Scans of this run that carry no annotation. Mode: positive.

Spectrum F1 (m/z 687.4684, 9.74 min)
{87.9753, 23 / 117.0927, 35 / 123.0776, 22 / 175.1330, 38 / 195.9663, 36 / 203.1351, 21 / 213.9847, 21 / 218.9259, 24 / 233.1725, 30 / 284.1769, 20 / 313.0266, 21 / 322.2012, 25 / 331.2007, 24 / 351.1822, 20 / 380.7467, 25 / 409.2632, 22 / 447.3001, 27 / 466.9025, 33 / 481.3166, 21 / 510.8213, 26 / 525.3370, 20 / 603.4008, 22 / 612.8987, 30 / 621.4194, 27 / 625.3608, 21 / 670.3498, 21 / 670.7881, 21 / 684.4581, 22 / 685.4345, 84 / 685.4822, 39 / 687.4640, 100}

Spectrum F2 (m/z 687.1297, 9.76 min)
{99.0829, 9 / 117.0936, 16 / 133.0892, 10 / 170.0268, 12 / 186.1224, 19 / 203.1235, 16 / 203.1947, 13 / 233.1762, 10 / 313.1975, 12 / 331.1630, 9 / 363.0133, 10 / 371.2386, 15 / 447.2930, 13 / 505.3363, 11 / 510.8347, 12 / 526.3486, 10 / 533.3259, 11 / 534.3329, 9 / 554.3950, 10 / 626.5215, 9 / 670.4606, 9 / 685.4326, 52 / 687.1346, 100}

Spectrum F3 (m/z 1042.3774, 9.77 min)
{70.0763, 9 / 117.0878, 9 / 119.0532, 23 / 133.0433, 8 / 133.0877, 24 / 145.0710, 12 / 147.0473, 22 / 163.0814, 25 / 163.9061, 9 / 164.0766, 9 / 165.0605, 15 / 166.0650, 11 / 167.0533, 8 / 175.1224, 10 / 177.1106, 12 / 181.0820, 8 / 189.0942, 7 / 205.1263, 9 / 207.1050, 39 / 221.0811, 9 / 249.1617, 12 / 251.1344, 22 / 261.9876, 8 / 281.0066, 8 / 295.1554, 8 / 299.0587, 8 / 359.0421, 8 / 381.2164, 8 / 524.3593, 7 / 612.9618, 7 / 707.2139, 8 / 778.9644, 10 / 849.2409, 8 / 983.3288, 9 / 1040.1655, 14 / 1042.3789, 100}

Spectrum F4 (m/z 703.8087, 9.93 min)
{87.0443, 100 / 115.0752, 39 / 117.0946, 38 / 157.1221, 38 / 163.0048, 44 / 203.1287, 61 / 205.0440, 42 / 215.1432, 42 / 221.0337, 39 / 226.9558, 48 / 233.1785, 63 / 256.1285, 40 / 258.1819, 46 / 317.8743, 63 / 365.2200, 38 / 368.9736, 38 / 394.2431, 39 / 400.2365, 44 / 417.2436, 62 / 429.2841, 39 / 473.2797, 39 / 487.3044, 43 / 539.5890, 49 / 591.3685, 56 / 690.1232, 54 / 690.4908, 64}

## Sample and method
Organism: Homo sapiens
MS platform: maXis
Sample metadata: method: reverse phase C18, ESI positive, maXis Impact HD; material: axilla skin swab; clinical group: transplant recipients, chronic illness; side: Right; time: lab visit; treatment: immunosuppressant therapy after organ transplant; extract: methanol 100%
Data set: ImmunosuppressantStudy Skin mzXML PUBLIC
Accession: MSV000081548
